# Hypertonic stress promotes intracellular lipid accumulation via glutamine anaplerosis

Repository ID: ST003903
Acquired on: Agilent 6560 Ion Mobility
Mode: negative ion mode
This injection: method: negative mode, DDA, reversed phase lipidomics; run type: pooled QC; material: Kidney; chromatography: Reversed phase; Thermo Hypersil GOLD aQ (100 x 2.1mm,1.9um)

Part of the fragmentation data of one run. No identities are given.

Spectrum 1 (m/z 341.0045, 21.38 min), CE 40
116.998|40 121.068|5 123.043|9 132.051|4 140.994|94 142.992|100 152.029|5 154.983|5
155.909|10 159.008|16 161.003|80 180.009|6 183.011|51 188.983|9 194.016|75 198.775|7
212.997|25 263.272|5 276.886|6 298.717|5 306.154|5

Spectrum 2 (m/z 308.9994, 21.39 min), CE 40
114.910|7 128.993|100 129.021|4 129.046|10 145.822|5 151.165|26 175.811|9 185.879|6
199.865|5 209.051|4 255.111|9 269.297|6 276.927|6 284.153|5 301.017|6

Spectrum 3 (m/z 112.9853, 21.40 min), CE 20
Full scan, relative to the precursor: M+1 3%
102.771|100

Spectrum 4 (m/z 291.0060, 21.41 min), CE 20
102.106|4 111.003|49 111.019|12 116.995|69 117.036|5 122.111|9 155.109|35 157.186|4
166.994|27 178.990|100 179.042|6 186.995|40 190.991|21 196.776|7 206.986|37 207.146|11
239.896|5

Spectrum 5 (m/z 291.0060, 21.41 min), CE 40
112.922|9 119.032|100 140.886|7 146.996|8 150.014|51 162.850|4 194.985|42 273.271|7
274.105|4

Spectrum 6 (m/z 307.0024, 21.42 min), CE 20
100.047|5 118.977|7 120.919|6 127.840|7 127.871|7 137.005|79 144.837|5 148.195|5
148.831|5 148.884|5 152.870|5 161.835|5 167.902|6 182.989|51 190.796|23 192.990|51
193.962|27 199.791|7 204.991|100 206.755|5 214.898|8 215.934|7 217.771|5 218.991|31
219.046|6 219.138|16 228.112|6 239.201|64 252.220|8 266.737|6 273.118|5 284.692|5
286.993|82 296.737|5 302.085|5 303.949|6

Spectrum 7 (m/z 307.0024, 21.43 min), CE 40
106.085|7 106.924|7 113.057|5 113.865|12 113.894|7 117.892|8 119.068|7 121.060|6
139.074|100 152.995|96 153.947|6 156.804|6 166.042|10 167.830|6 170.212|9 173.929|10
183.169|12 209.157|6 213.092|16 215.954|6 218.985|98 228.832|7 229.818|25 235.757|7
237.069|6 243.138|13 250.006|11 250.814|6 252.850|15 259.309|5 269.040|25 283.745|6
287.792|8 295.117|12 296.312|6 296.683|10

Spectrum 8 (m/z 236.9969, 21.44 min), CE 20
120.981|8 122.919|4 132.037|5 132.833|5 132.870|4 141.158|5 142.990|36 156.987|81
173.975|5 176.169|5 176.821|8 192.888|4 192.985|14 197.073|4 198.104|4 208.865|5
216.991|100 217.046|5

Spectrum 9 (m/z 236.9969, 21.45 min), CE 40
121.005|100 121.141|11 124.055|35 125.146|11 126.906|23 135.155|10 141.832|8 143.989|10
162.929|15 164.826|11 170.212|10 175.860|15 176.840|16 189.121|23 190.175|38 192.971|8
193.792|8 196.976|10 202.142|13 220.825|28 222.974|13 223.026|15

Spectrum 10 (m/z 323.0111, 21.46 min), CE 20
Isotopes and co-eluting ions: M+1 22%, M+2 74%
148.992|100 176.012|6 194.980|25 206.201|5 210.997|22 211.253|4 216.020|6 216.994|28
217.910|8 234.998|58 248.831|5 256.983|50 271.892|4 282.976|61 309.974|5 319.714|5

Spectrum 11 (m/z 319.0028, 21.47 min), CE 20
108.995|16 129.900|7 133.845|13 148.980|77 155.016|48 182.985|35 186.997|61 192.975|10
194.987|100 195.018|7 201.940|6 221.254|4 223.743|5 226.996|22 238.987|68 251.124|68
254.981|82 261.015|30 276.331|10 277.142|6 278.962|47 279.112|7 279.845|4 290.263|4
298.990|34 299.967|29 303.775|5

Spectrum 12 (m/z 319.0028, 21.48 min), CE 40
116.995|100 128.995|59 130.154|5 130.828|5 152.994|91 153.055|4 154.050|5 163.985|20
177.167|6 184.856|4 189.179|8 190.993|83 198.188|4 210.860|4 219.149|10 227.944|5
228.979|86 229.026|4 231.009|98 232.194|5 238.993|53 245.186|6 251.057|5 283.825|5
297.894|4 299.860|5 308.067|6 310.353|5

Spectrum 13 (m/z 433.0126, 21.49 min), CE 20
109.009|63 112.987|52 125.956|6 133.997|5 135.007|57 140.877|8 151.072|46 162.943|6
170.992|65 173.995|5 179.011|30 179.103|30 214.769|7 221.002|50 227.128|75 227.156|10
229.006|41 243.003|43 252.994|55 253.078|10 261.029|51 261.127|30 265.131|19 269.771|71
277.221|39 280.986|28 305.359|7 308.979|24 310.979|88 320.119|10 330.986|100 347.987|51
372.971|63 387.197|15 415.463|9 428.720|6

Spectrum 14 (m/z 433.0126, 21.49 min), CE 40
131.949|5 135.940|5 143.085|6 146.991|11 187.113|16 193.987|85 203.023|13 210.093|7
212.119|4 224.995|31 225.988|36 227.997|41 228.201|11 228.986|25 240.987|100 242.991|78
251.740|11 254.745|4 257.143|63 257.198|4 268.984|43 270.079|8 276.979|35 278.986|68
282.994|18 284.998|49 288.994|47 290.038|68 343.786|5 365.140|16 366.140|4 417.073|4
418.175|8

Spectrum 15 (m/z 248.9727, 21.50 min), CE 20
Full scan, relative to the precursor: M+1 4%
103.035|1 196.122|1 248.974|100

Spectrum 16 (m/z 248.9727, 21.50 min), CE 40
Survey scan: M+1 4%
111.775|5 143.197|7 179.238|100 179.289|5

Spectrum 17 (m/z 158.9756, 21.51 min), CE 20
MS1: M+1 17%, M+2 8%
101.030|41 102.075|24 108.922|37 133.921|22 144.047|100 144.093|59

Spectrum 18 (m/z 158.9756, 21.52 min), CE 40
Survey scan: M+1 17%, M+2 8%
104.893|38 107.977|29 108.122|27 110.854|32 120.087|27 121.831|27 129.936|27 134.171|100
152.986|41 153.025|32

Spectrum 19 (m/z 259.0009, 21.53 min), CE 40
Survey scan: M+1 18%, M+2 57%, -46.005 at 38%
121.095|6 134.968|33 140.994|100 143.160|12 177.204|4 213.834|8 216.756|4 228.900|4
229.753|5

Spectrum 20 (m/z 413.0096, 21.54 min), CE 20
119.118|6 120.987|72 128.084|7 171.066|34 179.117|8 187.001|75 192.991|100 200.850|6
219.247|47 228.900|10 233.000|95 233.095|8 243.003|45 255.066|13 260.983|15 264.989|55
279.066|64 283.819|8 289.002|72 289.167|10 301.050|82 306.979|83 313.010|28 325.146|40
348.993|83 352.981|31 367.354|69 367.381|18 373.340|17 383.028|6 384.248|11 385.257|32
395.366|36 397.887|6 405.720|13 406.919|6

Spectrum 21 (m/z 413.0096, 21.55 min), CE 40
107.097|10 119.867|5 137.062|100 140.993|35 141.935|5 147.004|94 151.002|53 170.866|5
179.093|5 189.017|59 189.983|8 191.943|6 205.822|11 218.018|10 219.002|57 220.829|6
226.769|10 237.009|56 240.986|37 253.918|5 256.986|26 261.250|6 285.021|41 288.796|7
291.900|9 303.053|13 319.078|5 335.247|7 346.277|5 352.133|37 355.860|5 363.112|7
378.429|5 380.745|6 395.319|38 407.248|11

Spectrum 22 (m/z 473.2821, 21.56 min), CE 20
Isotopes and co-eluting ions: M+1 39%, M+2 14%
111.003|3 113.058|12 113.094|1 127.074|1 137.127|1 151.074|9 159.101|1 170.985|6
199.251|1 207.005|7 212.109|1 217.106|8 239.735|1 246.298|1 252.077|1 262.992|16
263.027|1 266.983|6 272.031|4 304.220|2 312.287|5 324.312|1 328.980|13 329.366|1
332.719|2 333.005|13 349.987|13 352.977|2 355.350|2 360.692|1 387.066|8 400.492|1
401.402|2 460.793|1 470.757|2 473.281|100

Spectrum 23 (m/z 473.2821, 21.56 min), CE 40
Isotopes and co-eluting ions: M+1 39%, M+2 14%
109.067|10 134.070|3 153.091|13 175.017|23 198.017|6 205.159|40 206.116|2 214.002|26
225.969|2 237.072|7 254.979|20 312.052|2 332.983|27 342.749|3 347.753|14 350.989|20
382.185|2 457.248|51 473.283|100

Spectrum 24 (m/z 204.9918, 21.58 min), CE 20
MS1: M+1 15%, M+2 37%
107.891|22 111.907|22 116.980|14 118.905|11 125.126|13 128.111|13 128.935|25 129.930|15
137.832|11 138.003|100 140.139|14 157.867|24 163.174|24 165.112|14 169.900|44 170.117|13
173.169|11 176.114|11 179.037|20 188.171|40 193.797|15 199.155|18 199.786|22

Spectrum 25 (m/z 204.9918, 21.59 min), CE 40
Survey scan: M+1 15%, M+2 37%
104.971|20 113.894|16 122.088|20 122.157|33 122.931|11 122.978|16 124.916|9 124.967|16
125.964|9 126.159|11 129.065|26 130.130|9 135.908|18 143.872|11 156.985|11 160.199|15
161.880|11 162.141|24 170.884|19 171.080|22 176.922|100 182.940|13 185.051|13 190.919|9
191.066|16 192.170|11 192.913|13 194.049|11 199.811|13 203.106|20

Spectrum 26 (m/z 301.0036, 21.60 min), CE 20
102.085|5 121.062|50 121.084|6 129.113|5 137.019|34 149.001|60 154.993|17 176.999|37
211.042|4 215.862|5 232.980|10 240.953|5 240.989|100 250.996|5 260.992|66 284.317|5

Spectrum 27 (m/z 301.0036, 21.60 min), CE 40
101.039|100 101.058|17 104.990|59 116.995|80 124.024|7 129.960|6 156.983|35 158.943|5
179.126|4 188.859|9 228.085|6 240.766|4 243.031|9 247.773|5 253.210|17 256.262|20
266.321|4 268.880|4

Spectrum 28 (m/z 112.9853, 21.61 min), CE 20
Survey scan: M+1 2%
101.294|100 109.864|10

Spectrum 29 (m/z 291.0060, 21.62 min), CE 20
117.017|22 120.068|11 125.956|5 126.922|5 131.008|30 136.858|5 143.010|4 155.196|6
172.054|5 191.012|31 194.141|5 202.192|7 202.988|100 203.231|16 204.775|11 205.174|4
223.831|9 225.838|9 226.178|4 229.053|41 231.046|6 243.051|5 250.990|45

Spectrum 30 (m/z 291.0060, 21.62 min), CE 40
105.867|9 109.118|6 116.893|12 126.984|12 137.110|9 146.108|9 147.156|7 149.107|7
149.187|9 154.154|15 166.805|7 176.867|7 181.807|8 202.192|14 204.991|100 215.831|18
217.995|8 221.986|8 223.000|63 228.122|24 231.919|8 237.935|6 239.035|8 240.920|7
246.860|6 251.922|8 263.909|8 266.122|14 269.257|6 276.828|13 281.289|12 283.321|49
283.345|12 283.913|32 291.004|8

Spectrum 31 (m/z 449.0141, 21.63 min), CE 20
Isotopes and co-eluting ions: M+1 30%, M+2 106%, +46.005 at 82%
101.093|4 139.071|9 151.134|7 152.994|33 153.011|7 160.998|76 161.024|7 162.819|4
190.991|32 192.857|10 212.007|5 216.071|7 229.034|9 233.004|34 235.000|36 246.751|6
253.979|30 264.970|26 276.984|25 286.993|26 292.995|97 300.988|38 303.002|35 303.776|59
305.005|47 324.984|45 335.126|5 340.991|38 345.015|34 383.014|9 383.328|10 388.287|49
389.012|24 416.413|5 429.017|100 429.058|7

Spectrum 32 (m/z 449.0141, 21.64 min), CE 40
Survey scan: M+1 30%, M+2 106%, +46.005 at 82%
104.995|26 106.071|55 116.901|8 134.993|9 137.909|8 159.852|6 160.146|8 166.991|83
182.986|81 185.927|8 186.126|6 190.991|99 192.826|6 196.996|65 197.035|9 198.998|65
210.229|7 216.986|81 229.811|15 234.996|82 263.028|52 264.991|57 269.755|62 276.326|28
280.980|100 284.995|86 308.961|79 308.996|7 313.979|32 331.236|7 345.684|15 372.192|7
378.814|9 395.816|9 397.837|8 405.331|86

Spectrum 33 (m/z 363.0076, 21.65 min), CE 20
100.123|5 120.990|71 149.001|74 151.001|96 151.052|6 157.090|14 170.943|6 182.783|6
184.205|5 192.136|27 193.005|64 198.980|48 210.799|6 216.006|73 216.900|8 227.014|100
227.073|5 230.101|14 231.009|11 232.985|87 252.994|5 262.939|5 263.108|7 277.801|15
299.902|8 302.988|56 303.265|8 309.344|5 314.187|14 315.227|25 322.981|91 323.040|5
323.091|6 336.834|8 349.275|8 358.068|6

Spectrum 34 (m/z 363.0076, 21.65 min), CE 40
101.068|5 107.062|7 129.030|5 132.033|4 145.143|5 157.854|6 160.984|100 166.007|6
168.987|93 173.998|7 175.188|6 182.979|94 188.887|6 190.993|62 191.082|4 191.948|8
199.055|5 207.992|7 208.916|80 222.268|6 223.083|6 223.982|6 234.233|5 235.848|6
241.833|8 254.218|11 254.995|59 255.260|5 290.725|7 322.399|4 330.231|11 338.079|6
340.088|7 341.174|5 343.252|6

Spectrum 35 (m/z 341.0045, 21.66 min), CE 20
129.015|24 129.053|34 134.983|24 178.977|5 186.996|31 188.993|5 191.179|58 191.207|7
195.962|6 199.011|17 216.988|100 217.818|8 244.947|8 252.143|5 260.975|29 275.332|5
277.251|20 280.990|13 282.959|6 283.263|6 301.008|11 301.367|7 321.001|27 323.218|34
323.252|23 337.651|5

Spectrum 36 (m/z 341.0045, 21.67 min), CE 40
110.076|7 114.140|6 140.997|39 166.993|100 168.990|35 188.166|5 195.845|7 202.919|16
216.986|72 220.143|14 253.863|23 258.912|7 262.736|7 265.105|5 266.095|4 276.269|6
278.978|7 279.728|9 288.347|6 291.746|6 305.327|8 309.056|6 311.328|9 313.232|5
328.722|12 328.867|5 339.180|5

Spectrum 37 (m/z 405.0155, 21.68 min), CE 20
152.994|14 184.980|36 226.998|38 232.999|15 233.853|5 240.987|100 249.182|11 258.990|26
259.111|26 260.993|91 266.987|35 277.181|4 294.980|41 296.974|12 304.981|18 323.013|26
332.744|10 344.993|6 364.993|18 370.831|4 400.207|4

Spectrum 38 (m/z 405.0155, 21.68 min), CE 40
127.986|10 164.995|11 204.989|5 240.990|100 252.983|21 271.315|11 276.990|26 286.009|6
324.349|36

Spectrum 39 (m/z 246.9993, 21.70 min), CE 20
108.882|6 110.079|7 114.906|8 114.999|100 116.992|26 126.136|6 126.922|8 134.122|6
134.167|5 146.835|5 159.948|10 164.095|5 169.139|4 169.850|14 173.812|6 175.096|10
176.996|75 177.788|4 177.867|6 178.987|99 180.142|4 197.107|7 197.806|4 204.924|5
206.171|6 216.834|5 218.815|4 226.993|51 233.164|5

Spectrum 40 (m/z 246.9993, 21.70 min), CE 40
106.053|4 106.110|16 109.093|7 125.068|7 128.840|5 128.992|29 136.155|5 149.132|7
150.055|10 178.992|62 186.971|10 194.775|5 198.999|100 218.121|7 234.217|5 242.109|6
244.876|4
